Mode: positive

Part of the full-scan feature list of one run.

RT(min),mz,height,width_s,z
15.54,583.598,2.2e1,3,-
15.54,670.631,2.0e1,5,1
15.54,718.720,1.7e1,4,-
15.54,643.604,1.4e1,5,-
15.54,710.655,1.1e1,5,-
15.55,494.476,3.4e1,8,-
15.55,660.637,3.4e1,6,-
15.55,142.995,2.9e1,5,-
15.55,532.490,2.7e1,3,-
15.55,103.958,2.5e1,8,-
15.55,114.014,2.0e1,3,-
15.55,500.520,1.4e1,4,-
15.55,102.134,1.2e1,8,-
15.56,620.617,5.6e1,22,-
15.56,588.549,5.3e1,13,-
15.56,574.535,4.5e1,3,-
15.56,665.680,2.3e1,6,-
15.56,484.507,2.2e1,7,-
15.56,716.706,1.6e1,5,-
15.56,742.704,1.5e1,5,-
15.56,102.095,1.4e1,8,-
15.56,571.481,1.2e1,5,-
15.56,185.996,1.1e1,4,-
15.57,616.586,4.5e1,6,-
15.57,603.580,3.1e1,9,-
15.57,623.638,2.7e1,8,-
15.57,601.567,2.4e1,3,-
15.57,684.633,2.1e1,6,-
15.58,525.518,2.9e1,3,-
15.58,558.497,2.3e1,5,-
15.58,688.669,2.2e1,3,-
15.58,528.553,2.0e1,3,-
15.58,541.206,1.4e1,6,-
15.58,228.195,1.3e1,6,-
15.59,636.651,3.9e1,3,-
15.59,401.294,1.8e1,5,-
15.59,659.632,1.6e1,4,-
15.59,695.701,1.5e1,4,-
15.59,513.529,1.5e1,4,-
15.59,491.429,1.2e1,4,-
15.59,554.573,5.4e1,3,-
15.59,562.533,5.2e1,3,-
15.59,634.639,5.2e1,14,-
15.59,619.610,2.9e1,9,-
15.59,637.650,2.6e1,13,-
15.59,544.486,1.9e1,4,-
15.59,927.231,1.4e1,8,-
15.59,102.508,1.2e1,11,-
15.60,568.579,4.9e1,9,-
15.60,313.267,4.6e1,3,-
15.60,526.543,4.5e1,5,-
15.60,607.605,3.2e1,4,-
15.60,182.196,1.8e1,5,-
15.60,241.886,1.6e1,4,-
15.60,244.893,1.5e1,5,-
15.61,650.653,4.2e1,4,-
15.61,539.540,4.1e1,12,-
15.61,245.883,3.9e1,15,-
15.61,551.533,3.0e1,5,-
15.61,666.670,2.4e1,3,-
15.61,673.644,1.9e1,4,-
15.61,483.469,1.7e1,5,-
15.61,730.718,1.2e1,3,-
15.62,652.673,3.4e1,6,-
15.62,595.612,3.3e1,13,-
15.62,644.608,2.9e1,5,-
15.62,615.568,2.2e1,5,-
15.63,602.574,4.3e1,14,-
15.63,532.477,3.2e1,4,-
15.63,110.020,2.3e1,16,-
15.63,702.683,1.9e1,8,-
15.64,524.522,5.3e1,13,-
15.64,443.335,1.8e1,8,-
15.64,675.661,1.8e1,3,-
15.64,456.459,1.3e1,4,-
15.64,565.559,4.6e1,8,-
15.64,600.544,3.5e1,3,-
15.64,589.543,3.0e1,11,-
15.64,165.995,2.9e1,4,-
15.64,138.983,2.8e1,7,-
15.64,484.396,2.3e1,5,-
15.64,691.696,2.1e1,6,-
15.64,156.993,9.1e0,6,-
15.65,145.958,4.7e1,14,-
15.65,182.192,2.8e1,8,-
15.65,672.657,2.7e1,3,-
15.65,138.976,2.6e1,4,-
15.65,575.541,2.5e1,7,-
15.65,597.624,2.4e1,7,-
15.65,495.328,7.3e0,4,-
15.66,546.505,3.5e1,6,-
15.66,686.670,2.6e1,3,-
15.66,661.638,2.0e1,2,-
15.66,371.300,1.9e1,5,-
15.66,708.722,1.5e1,2,-
15.66,458.482,1.4e1,5,-
15.66,101.963,9.1e0,4,-
15.67,634.631,5.4e1,5,-
15.67,534.500,4.4e1,3,-
15.67,588.554,4.0e1,4,-
